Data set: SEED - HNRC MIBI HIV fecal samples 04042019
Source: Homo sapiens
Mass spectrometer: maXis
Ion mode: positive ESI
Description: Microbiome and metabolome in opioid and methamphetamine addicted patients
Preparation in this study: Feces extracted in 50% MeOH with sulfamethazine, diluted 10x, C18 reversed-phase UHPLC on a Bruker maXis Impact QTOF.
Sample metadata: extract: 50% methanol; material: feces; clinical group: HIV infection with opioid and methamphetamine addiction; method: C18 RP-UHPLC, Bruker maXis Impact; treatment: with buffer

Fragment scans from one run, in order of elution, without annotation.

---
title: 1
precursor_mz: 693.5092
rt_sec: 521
mz: [693.5089,355.2695,690.4492,184.8920,691.4608,133.1044,689.9544,691.5359,356.2816,279.2382]
int: [100,3,3,2,2,2,2,2,1,1]

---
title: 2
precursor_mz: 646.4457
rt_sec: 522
mz: [547.3511,515.3718,254.2166,233.1977,277.2231,177.1175,165.0938,90.0572,89.0628,403.2363,546.8472,516.3867,209.1218,133.0881,121.0664,643.4360,161.1035,547.8643]
int: [100,77,77,61,45,42,39,39,37,36,32,32,31,31,29,28,25,23]

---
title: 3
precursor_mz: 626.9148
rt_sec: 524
mz: [625.4079,626.9141,624.0494,623.0473,624.4059,524.8345,525.3420,254.2171,623.9167,623.4091,298.2436,625.0501,624.8999,255.2224,478.0059,277.2281,121.0692,541.0336,542.0305]
int: [100,100,40,15,13,12,10,7,5,5,5,5,5,4,4,3,3,3,2]

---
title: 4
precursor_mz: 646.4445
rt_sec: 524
mz: [133.0906,233.1973,89.0630,177.1167,277.2219,254.2164,515.3740,547.3547,604.8966,165.0950,615.3893,582.3837,121.0672,546.8300,234.2009,516.3788,114.0220]
int: [100,57,43,34,30,29,29,27,26,25,24,23,22,22,21,21,21]

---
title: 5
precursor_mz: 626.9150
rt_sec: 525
mz: [625.4089,626.9124,624.0495,624.4043,623.0478,525.3445,524.8357,254.2166,625.0508,624.8911,623.4032,542.0252,623.9220]
int: [100,60,34,10,10,8,5,4,4,3,3,3,3]

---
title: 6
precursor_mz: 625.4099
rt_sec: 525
mz: [622.0448,623.0483,540.0206,625.4064,478.0038,558.0322,541.0241,393.9821,476.0068,455.9990]
int: [100,27,13,9,5,4,3,3,3,2]

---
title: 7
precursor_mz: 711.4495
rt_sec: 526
mz: [711.4479,233.1964,709.4670,133.0882,681.4356,277.2221,355.2176,165.0944,121.0659,89.0623,177.1167,255.1674,581.3723,234.2025,681.9375,311.1917,333.2109,147.0832,321.2525,708.9711,407.2151]
int: [100,5,5,4,4,4,3,2,2,2,2,2,2,2,2,2,2,2,1,1,1]

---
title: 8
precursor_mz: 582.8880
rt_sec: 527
mz: [582.8864,581.3814,480.8089,580.3778,481.3124,580.8776,254.2203,298.2490,579.8802,481.8119,121.0682]
int: [100,73,12,11,8,7,5,3,3,2,1]

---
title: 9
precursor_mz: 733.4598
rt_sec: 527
mz: [733.4623,703.4530,233.1965,357.2918,703.9446,731.5062,133.0900,451.2370,277.2228,311.1892,264.2697,177.1263,730.9960,234.1929,730.4963,121.0716,221.1505]
int: [100,4,4,4,3,3,3,3,3,3,3,3,2,2,2,2,2]

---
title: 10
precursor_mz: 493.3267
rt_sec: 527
mz: [493.3267,472.3378,473.3402,474.3384,208.0483,491.3597,475.3472]
int: [100,41,15,9,6,3,2]

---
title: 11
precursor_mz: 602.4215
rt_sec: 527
mz: [289.1615,503.3279,315.2835,301.1613,133.0959,502.8222,316.2825,254.2178,277.2216,213.1665,135.0837,95.0512,121.0679,123.1199,109.1034,359.2198,298.2439,159.1227,105.0725,119.0903,149.1347]
int: [100,87,73,57,49,44,37,32,32,31,28,27,26,25,24,24,23,22,21,21,21]

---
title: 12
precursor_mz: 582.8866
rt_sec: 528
mz: [582.8865,581.3805,480.8094,580.3727,481.3078,580.8709,254.2165,298.2472,481.8147,407.2117,579.8816]
int: [100,67,14,8,6,6,4,3,2,2,1]
